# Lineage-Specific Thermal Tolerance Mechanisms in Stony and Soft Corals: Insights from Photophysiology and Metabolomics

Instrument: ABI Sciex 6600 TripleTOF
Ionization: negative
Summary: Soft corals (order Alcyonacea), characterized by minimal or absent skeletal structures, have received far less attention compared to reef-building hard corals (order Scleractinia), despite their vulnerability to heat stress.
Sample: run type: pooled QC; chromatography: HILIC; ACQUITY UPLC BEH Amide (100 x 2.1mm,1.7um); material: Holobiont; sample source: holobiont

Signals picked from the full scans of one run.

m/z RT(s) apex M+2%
226.072 275 9.3e6 -
106.041 275 9.1e6 -
185.010 275 2.5e6 -
201.802 275 2.1e6 -
166.015 275 1.4e6 -
517.004 275 1.3e6 21
181.033 275 1.2e6 -
199.988 275 1.2e6 -
193.816 275 9.7e5 -
166.995 275 9.1e5 -
376.115 275 6.8e5 -
485.049 275 6.5e5 -
99.020 276 1.1e7 -
141.017 276 6.1e6 -
87.020 276 4.4e6 -
299.006 276 1.3e6 -
290.034 276 1.1e6 -
86.001 276 8.1e5 -
159.015 276 7.1e5 -
359.015 276 9.7e6 14
343.037 276 5.9e6 -
374.992 276 4.7e6 -
283.029 276 1.6e6 -
175.061 277 2.7e6 -
253.060 277 2.0e6 -
226.049 277 1.6e6 -
222.135 277 7.4e5 -
218.006 278 4.5e6 -
203.030 278 1.8e6 -
256.059 278 1.6e6 -
486.250 278 1.5e6 -
157.036 278 9.2e5 -
106.041 279 9.3e6 -
112.015 279 3.7e6 -
82.030 279 3.4e6 -
174.993 279 2.7e6 -
283.130 279 8.7e5 -
203.983 279 6.6e5 -
259.013 279 1.4e7 4
124.052 279 2.5e6 -
113.036 279 2.2e6 -
218.103 279 9.6e5 -
375.996 279 6.6e5 -
82.041 280 5.6e6 -
116.929 281 3.3e6 -
315.039 283 2.3e6 -
82.041 285 5.6e6 -
116.929 285 4.5e6 -
99.020 285 1.0e7 -
227.006 285 1.7e6 -
194.906 287 2.7e6 -
241.083 287 1.1e6 -
112.015 287 3.7e6 -
224.033 287 3.2e6 -
134.895 288 8.0e5 -
185.022 289 2.5e6 -
210.026 289 8.1e5 -
146.046 290 2.6e6 -
162.041 290 2.1e6 -
79.957 290 1.5e6 -
458.083 290 8.1e5 -
144.067 291 9.5e6 -
161.046 291 1.9e6 -
173.057 291 1.3e6 -
158.046 291 5.1e6 -
213.026 291 3.0e6 -
206.049 291 2.5e6 -
229.003 291 1.8e6 -
97.041 291 1.6e6 -
312.094 291 1.2e6 -
152.047 291 7.3e5 -
300.094 292 6.7e6 -
399.162 292 2.1e6 -
316.071 292 1.6e6 -
328.072 292 9.0e5 -
234.041 292 7.9e5 -
411.162 292 7.9e5 -
129.019 293 7.4e6 -
137.036 293 2.6e6 -
169.062 293 1.8e6 -
219.101 293 1.2e6 -
192.034 293 9.8e5 -
228.073 293 9.1e5 -
274.093 293 8.2e5 -
173.036 293 8.2e5 -
201.088 293 1.2e7 -
158.082 293 8.7e6 -
204.088 293 3.8e6 -
71.014 293 3.1e6 -
85.029 293 2.4e6 -
193.035 293 2.1e6 -
194.059 293 1.9e6 -
260.078 293 1.6e6 -
377.193 293 1.6e6 -
205.083 293 1.3e6 -
230.103 293 1.2e6 -
114.092 293 6.9e5 -
306.119 293 6.7e5 -
196.056 293 6.5e5 -
147.030 294 1.7e6 -
